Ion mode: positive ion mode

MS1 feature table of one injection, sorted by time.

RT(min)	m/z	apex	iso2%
16.21	617.590	2.4e1	-
16.21	112.087	1.2e1	-
16.22	607.587	4.8e1	-
16.22	522.502	3.6e1	-
16.22	659.634	3.1e1	-
16.22	702.683	2.8e1	-
16.22	572.511	2.8e1	-
16.22	494.463	2.5e1	-
16.22	521.479	2.1e1	-
16.23	624.626	5.2e1	-
16.23	674.659	4.3e1	-
16.23	413.277	3.8e1	-
16.23	103.959	2.4e1	-
16.23	613.535	2.1e1	-
16.24	602.561	5.4e1	-
16.24	554.555	5.4e1	-
16.24	512.517	3.3e1	-
16.24	690.699	3.1e1	-
16.24	686.658	2.9e1	-
16.24	601.549	2.6e1	-
16.24	705.518	1.5e1	-
16.24	505.454	1.2e1	-
16.24	500.523	1.2e1	-
16.24	525.528	2.6e1	-
16.25	563.535	3.9e1	-
16.25	182.193	3.6e1	-
16.25	526.536	3.3e1	-
16.25	443.327	2.1e1	-
16.25	145.955	2.0e1	-
16.25	528.550	1.8e1	-
16.25	115.965	1.1e1	-
16.25	665.443	9.9e0	-
16.26	593.575	4.5e1	-
16.26	650.661	4.5e1	-
16.26	146.983	4.4e1	-
16.26	140.999	3.6e1	-
16.26	645.618	3.1e1	-
16.26	223.991	2.1e1	-
16.26	101.509	1.4e1	-
16.27	614.562	3.5e1	-
16.27	607.605	3.5e1	-
16.27	583.604	2.7e1	-
16.27	692.711	2.6e1	-
16.27	509.481	1.8e1	-
16.27	480.450	1.5e1	-
16.28	536.513	5.5e1	-
16.28	182.967	3.6e1	-
16.28	575.530	3.5e1	-
16.28	103.956	2.8e1	-
16.28	692.699	2.6e1	-
16.28	526.442	2.0e1	-
16.28	671.633	1.7e1	-
16.29	633.609	3.7e1	-
16.29	217.106	2.5e1	-
16.29	496.482	2.4e1	-
16.29	927.254	1.8e1	-
16.29	746.741	1.2e1	-
16.30	662.661	4.5e1	-
16.30	700.671	2.3e1	-
16.30	556.565	2.2e1	-
16.30	687.660	2.1e1	-
16.30	524.513	5.2e1	-
16.30	652.669	4.1e1	-
16.30	588.547	4.0e1	-
16.30	672.636	3.1e1	-
16.30	573.510	2.6e1	-
16.30	518.451	2.4e1	-
16.31	401.292	3.5e1	-
16.31	535.496	3.4e1	-
16.31	558.497	2.7e1	-
16.31	663.465	2.5e1	-
16.31	545.468	2.1e1	-
16.31	494.472	2.0e1	-
16.32	555.556	2.9e1	-
16.32	670.614	2.4e1	-
16.32	599.517	2.2e1	-
16.33	625.627	3.0e1	-
16.33	515.421	1.4e1	-
16.34	664.665	5.0e1	-
16.34	103.957	3.4e1	-
16.34	585.510	2.6e1	-
16.34	498.497	2.3e1	-
16.34	518.467	2.2e1	-
16.34	105.957	1.5e1	-
16.34	391.281	1.5e1	-
16.34	674.483	9.1e0	-
16.35	553.556	4.3e1	-
16.35	522.493	3.6e1	-
16.35	600.537	3.5e1	-
16.35	658.625	3.0e1	-
16.35	665.652	2.5e1	-
16.35	149.022	9.4e0	-
16.35	524.519	4.8e1	-
16.35	563.533	3.9e1	-
16.35	577.546	3.8e1	-
16.35	637.634	3.7e1	-
16.35	506.476	2.4e1	-
16.36	712.661	1.8e1	-
16.36	407.326	1.8e1	-
16.36	728.712	1.7e1	-
